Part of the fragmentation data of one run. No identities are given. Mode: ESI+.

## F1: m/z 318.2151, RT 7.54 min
149.0649 286
150.0666 232
161.0687 124
181.0435 141
207.0601 188
233.0773 256
251.0877 350
277.1044 282
296.2015 150
318.2144 999

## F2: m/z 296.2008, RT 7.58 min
161.0688 360
163.0329 176
183.0837 144
205.0935 206
207.0602 424
233.0743 211
251.0872 389
274.1881 145
277.1051 231
296.2028 999

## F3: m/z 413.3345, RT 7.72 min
149.0650 11
159.1234 10
355.2806 10
410.4830 45
411.3224 22
411.4928 13
413.3344 999

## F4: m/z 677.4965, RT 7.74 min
337.1126 236
338.1152 33
365.1458 362
366.1477 79
675.4241 19
675.4782 17
677.4984 999

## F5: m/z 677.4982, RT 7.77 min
337.1132 145
338.1151 26
365.1464 303
366.1494 56
675.4413 14
675.4684 15
677.4975 999

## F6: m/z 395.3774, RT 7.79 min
81.0737 211
131.0858 295
133.1033 269
145.1057 999
147.1220 433
159.1201 537
173.1376 204
185.1396 235
199.1511 181
395.3767 575

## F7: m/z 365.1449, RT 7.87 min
243.1060 91
244.1120 47
365.1445 999

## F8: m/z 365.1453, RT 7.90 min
243.1033 52
365.1444 999

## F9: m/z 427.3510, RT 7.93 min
151.0786 50
197.0869 63
225.0811 104
311.3038 127
425.3434 61
427.3502 999

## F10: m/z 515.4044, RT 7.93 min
233.0887 26
513.3727 57
515.4043 999

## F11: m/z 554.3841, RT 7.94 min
89.0624 56
455.3805 61
551.2938 53
551.3954 174
552.3839 49
554.3837 999

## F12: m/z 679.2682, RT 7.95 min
337.1129 500
338.1164 102
365.1452 999
366.1473 211
677.4977 534

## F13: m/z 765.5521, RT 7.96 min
337.1126 43
449.3143 356
450.3169 111
451.2758 91
452.2898 17
763.4638 15
763.5359 24
765.5529 999

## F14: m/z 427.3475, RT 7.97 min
135.1177 59
180.9979 43
225.0816 62
239.1833 50
273.2313 43
311.3192 53
381.3244 391
382.3213 80
427.3466 999

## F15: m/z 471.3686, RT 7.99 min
147.1194 55
189.1138 54
203.1839 48
369.3265 125
383.3409 56
411.3372 205
437.3531 115
453.3488 88
469.3578 54
471.3753 999

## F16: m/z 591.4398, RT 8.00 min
411.3713 918
412.3752 302
589.4424 999

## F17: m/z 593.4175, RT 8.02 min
411.3719 614
412.3725 180
413.3768 40
589.4445 97
590.4475 999
591.4475 249
593.4155 914

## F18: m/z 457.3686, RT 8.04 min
175.1557 61
187.1508 51
215.1544 47
421.3587 344
422.3577 155
437.3508 118
439.3684 134
440.3716 65
455.3626 831
457.3622 999

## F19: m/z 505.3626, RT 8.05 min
101.0633 18
337.1799 13
501.3953 18
502.3911 235
503.3573 27
503.3965 80
505.3614 999

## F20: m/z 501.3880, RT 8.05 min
499.2909 9
499.3419 15
499.3692 15
501.3885 999

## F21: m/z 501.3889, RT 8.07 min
498.2888 5
499.2864 8
499.3709 9
501.3885 999

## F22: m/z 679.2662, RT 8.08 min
337.1130 508
338.1169 106
365.1448 999
366.1497 222
677.4968 573

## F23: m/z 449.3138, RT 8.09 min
447.3152 81
449.3128 999

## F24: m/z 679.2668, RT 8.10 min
337.1119 453
338.1161 95
365.1449 999
366.1472 186
677.4962 623

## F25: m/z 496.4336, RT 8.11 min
133.0891 249
283.1813 157
365.2020 333
385.1632 202
439.2078 152
441.2197 350
493.3425 999
494.3461 748
494.5776 470

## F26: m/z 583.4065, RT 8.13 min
89.0607 25
227.1317 28
337.1130 22
483.3659 26
580.3479 23
580.4019 31
581.3176 28
581.4144 50
583.4059 999

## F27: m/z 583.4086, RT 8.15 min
83.0882 29
133.0884 38
268.1652 32
483.3712 28
484.3799 33
580.4106 34
580.8916 32
581.3203 36
581.3761 38
583.4059 999

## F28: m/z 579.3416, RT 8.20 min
180.9935 398
199.0039 102
219.0096 86
235.0053 307
237.0572 100
244.9891 210
263.0006 999
264.0057 109
319.0638 151
449.2025 83

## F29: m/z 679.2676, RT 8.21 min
337.1122 517
338.1157 112
365.1446 999
366.1481 211
677.4951 71

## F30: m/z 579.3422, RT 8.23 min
180.9937 425
199.0052 95
219.0103 90
235.0053 337
237.0575 90
244.9904 216
263.0011 999
264.0055 100
319.0650 142
449.2035 74

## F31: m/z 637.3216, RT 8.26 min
147.1199 66
337.0309 162
393.0961 338
394.0952 60
525.1932 279
526.1938 80
581.2558 999
582.2581 310
583.2607 65
637.3187 390

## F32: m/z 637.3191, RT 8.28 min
147.1200 78
337.0308 287
393.0947 370
469.1276 63
525.1908 333
526.1938 102
581.2552 999
582.2571 338
583.2618 65
637.3180 375

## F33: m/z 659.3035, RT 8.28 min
581.2470 21
583.2603 16
639.3274 16
657.4641 102
659.3008 999

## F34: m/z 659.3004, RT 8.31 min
657.4668 206
659.2992 999

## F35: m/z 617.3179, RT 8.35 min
269.1432 248
315.1039 266
389.1774 166
393.9797 150
455.9996 149
476.0028 170
478.0010 337
540.0178 859
558.0278 390
617.3194 999

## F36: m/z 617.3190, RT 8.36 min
269.1413 215
315.1046 189
389.1798 178
393.9806 241
413.9876 145
455.9996 235
477.9992 332
540.0151 995
558.0292 313
617.3187 999

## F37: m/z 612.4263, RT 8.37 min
180.9932 18
269.1392 27
315.1034 42
317.1789 18
389.1758 30
609.3338 20
609.4130 85
609.4539 41
610.4305 18
612.4249 999

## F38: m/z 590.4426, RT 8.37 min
108.0895 80
117.0903 63
175.1374 64
180.9936 65
209.0632 63
379.2185 111
533.2610 68
587.4236 999
588.4286 317
590.4458 79

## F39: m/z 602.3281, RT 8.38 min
117.0942 152
179.0700 258
259.0409 429
315.1026 999
471.1861 195
499.2507 366
527.2469 441
528.2466 157
545.2571 382
602.3277 610

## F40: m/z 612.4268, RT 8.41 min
269.1442 28
315.1086 50
317.1770 23
561.2521 22
609.3514 22
609.4103 73
609.9207 31
610.3441 19
610.4250 26
612.4252 999

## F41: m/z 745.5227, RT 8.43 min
337.1124 15
365.1469 18
742.5111 13
743.4412 15
743.5057 19
745.5209 999

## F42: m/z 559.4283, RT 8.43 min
520.3152 38
557.3926 65
559.4293 999

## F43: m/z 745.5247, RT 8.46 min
337.1130 42
365.1414 31
430.2884 31
742.4907 47
743.4050 33
743.5076 70
743.5635 49
745.5231 999

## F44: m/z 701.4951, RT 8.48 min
115.0799 39
337.1088 26
365.1438 51
698.4775 27
699.4927 60
701.4948 999

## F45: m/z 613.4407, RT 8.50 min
203.0233 14
317.1781 33
425.3450 11
427.3689 28
461.2836 10
505.2934 14
611.4169 217
611.9178 157
613.4401 999

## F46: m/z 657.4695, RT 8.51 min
337.1124 23
339.1077 27
654.4290 42
655.4554 63
657.4664 999

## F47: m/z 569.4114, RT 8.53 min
311.3015 19
368.3612 110
369.3700 28
399.3177 19
567.3431 27
567.3926 40
569.4152 999

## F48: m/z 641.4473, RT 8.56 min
227.1293 19
305.1631 24
638.3645 17
639.4374 37
639.9009 17
641.4473 999

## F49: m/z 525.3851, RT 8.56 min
211.0984 53
313.2844 39
522.6086 125
523.3071 41
523.3696 624
523.6114 77
525.3848 999

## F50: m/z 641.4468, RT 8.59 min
175.1375 14
291.2264 12
305.1651 26
337.1075 13
447.3009 12
638.4625 24
639.4368 31
639.4939 13
641.4448 999

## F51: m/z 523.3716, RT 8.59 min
209.0822 36
211.0988 60
313.2821 35
521.3569 243
523.3698 999

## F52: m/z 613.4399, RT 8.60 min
317.1765 84
427.3621 116
610.4307 50
611.4177 204
611.9220 79
613.4387 999

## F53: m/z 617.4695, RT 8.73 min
393.9751 95
413.9857 126
415.9840 68
455.9949 95
476.0019 107
477.9969 344
540.0142 809
558.0249 288
615.4516 92
617.4714 999

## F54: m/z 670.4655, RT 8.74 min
117.0854 32
667.4254 49
667.5222 158
668.4136 43
668.4980 39
668.5409 42
670.4676 999

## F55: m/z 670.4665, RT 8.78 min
233.1846 11
337.1049 12
505.3519 17
667.4013 45
667.5213 79
668.4197 20
668.5203 34
670.4662 999

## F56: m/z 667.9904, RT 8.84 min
117.0956 283
291.2247 208
337.1091 275
389.2516 216
447.2988 292
664.4469 265
665.4505 375
665.5084 999
666.4173 281

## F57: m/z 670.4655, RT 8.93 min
115.0794 45
197.0113 52
215.0199 38
233.0295 46
459.3268 37
667.4106 94
667.4653 65
667.5238 92
668.4379 81
670.4631 999

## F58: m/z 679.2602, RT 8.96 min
337.1102 454
338.1134 96
365.1415 999
366.1445 205

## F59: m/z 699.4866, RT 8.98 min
99.0793 16
117.0923 26
175.1414 15
186.1250 12
349.1835 14
389.2564 12
447.2976 15
696.9777 13
697.4855 20
699.4872 999

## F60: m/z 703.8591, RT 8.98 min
117.0923 85
349.1854 43
365.1412 442
366.1479 72
699.9884 388
700.4919 999
700.9968 360
701.5087 332

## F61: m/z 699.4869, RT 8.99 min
117.0927 24
175.1332 15
233.1750 13
389.2606 18
447.3041 10
505.3480 10
679.4627 11
696.4758 18
697.4719 13
699.4866 999

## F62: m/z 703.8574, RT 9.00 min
117.0927 43
175.1356 70
233.1749 41
365.0993 57
365.1426 440
366.1489 64
699.9894 315
700.4911 999
700.9916 606
701.5204 346

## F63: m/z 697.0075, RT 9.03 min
117.0961 243
186.1296 119
233.1776 99
337.1087 212
505.3417 159
506.3512 174
621.4182 110
693.4630 999
694.4616 651
695.4717 358

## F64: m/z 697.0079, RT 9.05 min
117.0938 95
384.3333 999
401.3573 463
505.3506 92
665.6080 247
666.5981 87
693.4666 262
694.4679 188
695.4557 99
695.4982 153

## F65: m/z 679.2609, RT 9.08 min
337.1100 471
338.1137 111
365.1416 999
366.1455 233
677.4581 47

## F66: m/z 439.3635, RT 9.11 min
107.0858 72
123.1163 74
135.1183 92
137.1341 74
149.0999 108
233.1581 88
233.1917 76
287.2424 75
437.3504 81
439.3633 999

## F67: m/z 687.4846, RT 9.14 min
115.0785 230
117.0910 67
503.3301 99
619.4227 57
621.4198 63
684.4627 999
684.5899 63
684.9626 663
685.4699 405
685.9709 197

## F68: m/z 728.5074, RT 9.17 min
175.1343 14
186.1255 14
447.2921 15
505.3407 16
725.5062 274
725.8389 312
726.1731 206
726.5058 96
726.8442 65
728.5078 999

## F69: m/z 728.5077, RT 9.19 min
175.1350 17
447.2986 20
505.3403 15
725.5053 197
725.8395 227
725.9875 14
726.1742 192
726.5073 106
726.8434 46
728.5057 999

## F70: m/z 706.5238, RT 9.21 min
87.0470 165
99.0811 191
108.0871 286
115.0759 200
117.0926 394
137.1091 182
157.1233 185
175.1355 413
365.1412 999
366.1442 191

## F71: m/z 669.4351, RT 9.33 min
87.0465 42
337.1000 49
646.4296 77
647.4368 43
666.4673 54
667.4092 247
667.5249 50
669.4368 999

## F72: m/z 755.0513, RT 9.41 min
117.0929 937
157.1051 685
157.1247 460
175.1355 756
331.2136 429
389.2606 698
447.2973 999
505.3332 853
563.3820 566
679.4680 685

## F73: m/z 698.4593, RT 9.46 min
87.0461 43
227.1270 34
384.3314 59
675.4472 52
675.9556 55
680.6581 46
695.5144 43
698.4580 999

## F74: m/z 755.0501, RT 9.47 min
117.0921 796
175.1342 771
186.1310 509
389.2556 440
445.2984 420
447.2987 969
505.3404 999
621.4278 648
679.4619 435
751.5345 524

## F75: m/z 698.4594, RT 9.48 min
337.1078 72
384.3335 45
401.3597 44
675.4594 90
675.9541 92
676.4552 38
698.4600 999

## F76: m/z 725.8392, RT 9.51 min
108.0871 64
117.0930 88
137.1086 45
175.1349 121
337.1158 47
365.1367 46
447.2957 77
505.3369 64
722.5405 41
725.8399 999

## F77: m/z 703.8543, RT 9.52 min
87.0453 56
99.0849 59
108.0875 79
115.0769 74
117.0899 165
175.1328 103
233.1782 57
365.1411 999
366.1433 80
401.3484 73

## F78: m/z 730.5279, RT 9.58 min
87.0468 118
108.0870 296
117.0932 139
175.1339 164
233.1767 156
447.2958 151
727.4796 999
727.9826 624
728.4865 376
728.9984 159

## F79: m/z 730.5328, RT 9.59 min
108.0867 165
115.0773 135
117.0919 167
157.1219 116
195.1495 92
233.1779 103
727.4810 999
727.9790 903
728.4856 420
728.9833 162

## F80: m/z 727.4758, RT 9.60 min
99.0814 72
108.0855 76
117.0918 165
137.1105 88
157.1212 96
175.1339 123
621.4191 72
725.5021 810
725.8392 998
727.4796 999

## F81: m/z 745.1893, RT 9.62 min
117.0881 30
467.3228 33
554.3771 31
621.4225 39
737.5104 38
741.4799 31
742.5018 135
743.0037 90
743.5086 78
745.1857 999

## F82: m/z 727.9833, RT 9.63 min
108.0870 134
115.0767 114
117.0920 169
175.1346 172
389.2531 85
447.2959 93
725.4996 775
725.8348 999
726.1718 457
727.9807 814

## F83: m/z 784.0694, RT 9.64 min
117.0919 994
175.1346 848
337.1070 798
389.2549 954
447.2999 974
505.3392 999
563.3876 778
679.4756 859
725.5031 733
726.1865 859

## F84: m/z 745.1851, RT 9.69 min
99.0830 38
117.0923 43
157.1250 35
337.1121 37
438.2845 47
438.7930 39
447.3080 32
467.8112 33
679.4736 59
745.1860 999

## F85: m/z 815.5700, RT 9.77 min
117.0905 13
186.1288 15
337.1065 14
365.1408 8
389.2561 17
505.3371 18
563.3867 15
621.4230 21
737.4999 8
815.5676 999

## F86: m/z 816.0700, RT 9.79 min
117.0945 10
337.1077 18
389.2521 9
447.3039 14
505.3421 21
621.4222 10
679.4637 16
814.0381 10
814.5628 103
816.0701 999

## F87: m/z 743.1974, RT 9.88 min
99.0846 999
117.0916 958
337.1079 637
389.2565 783
409.2661 759
447.3013 666
467.3085 777
496.3319 631
621.4193 748
679.4623 841

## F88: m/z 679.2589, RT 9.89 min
337.1086 333
338.1109 88
365.1391 999
366.1437 153

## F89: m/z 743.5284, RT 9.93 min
117.0884 717
186.1237 626
203.0948 610
262.2595 689
337.1026 801
371.2422 660
409.7664 999
467.3178 841
496.3311 863
525.3535 819

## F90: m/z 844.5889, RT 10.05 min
117.0941 13
233.1744 12
337.1065 37
389.2538 25
447.2879 21
505.3345 18
679.4661 12
844.5861 999

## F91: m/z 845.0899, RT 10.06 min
175.1349 20
447.2886 18
737.5132 22
843.5842 93
845.0903 999

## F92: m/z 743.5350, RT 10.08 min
115.0769 795
117.0921 909
186.1259 831
203.0927 554
337.1070 860
409.7703 566
438.2927 842
525.3555 656
679.4576 999
737.5154 969

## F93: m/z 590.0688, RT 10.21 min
174.0744 24
203.0974 15
249.0672 23
261.1357 25
563.3791 17
590.0695 999

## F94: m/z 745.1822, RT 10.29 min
117.0919 192
157.1280 53
174.0757 46
232.1176 47
233.1742 102
438.7948 43
745.1838 999

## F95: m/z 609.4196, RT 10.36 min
174.0725 29
203.0914 33
290.1528 26
609.4145 999

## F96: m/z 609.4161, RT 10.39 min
155.0810 22
175.1347 17
203.0925 30
233.1146 14
447.2964 15
505.3360 20
563.3756 14
609.4171 999

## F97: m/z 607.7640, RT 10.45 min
99.0816 459
155.0806 501
174.0759 595
186.1244 669
203.0932 999
232.1198 602
261.1361 478
313.1995 498
447.3000 595
563.3748 408

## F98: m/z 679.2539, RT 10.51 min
270.8745 46
288.8824 57
337.1064 435
338.1113 90
365.1389 999
366.1423 193
677.4188 91

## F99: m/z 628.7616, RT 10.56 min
203.0971 27
286.8848 23
409.2698 27
513.2534 30
619.4052 24
621.4278 33
628.7635 999

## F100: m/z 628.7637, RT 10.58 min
155.0740 24
233.1135 29
447.2967 44
628.7623 999

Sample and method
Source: Homo sapiens
Mass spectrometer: maXis
Preparation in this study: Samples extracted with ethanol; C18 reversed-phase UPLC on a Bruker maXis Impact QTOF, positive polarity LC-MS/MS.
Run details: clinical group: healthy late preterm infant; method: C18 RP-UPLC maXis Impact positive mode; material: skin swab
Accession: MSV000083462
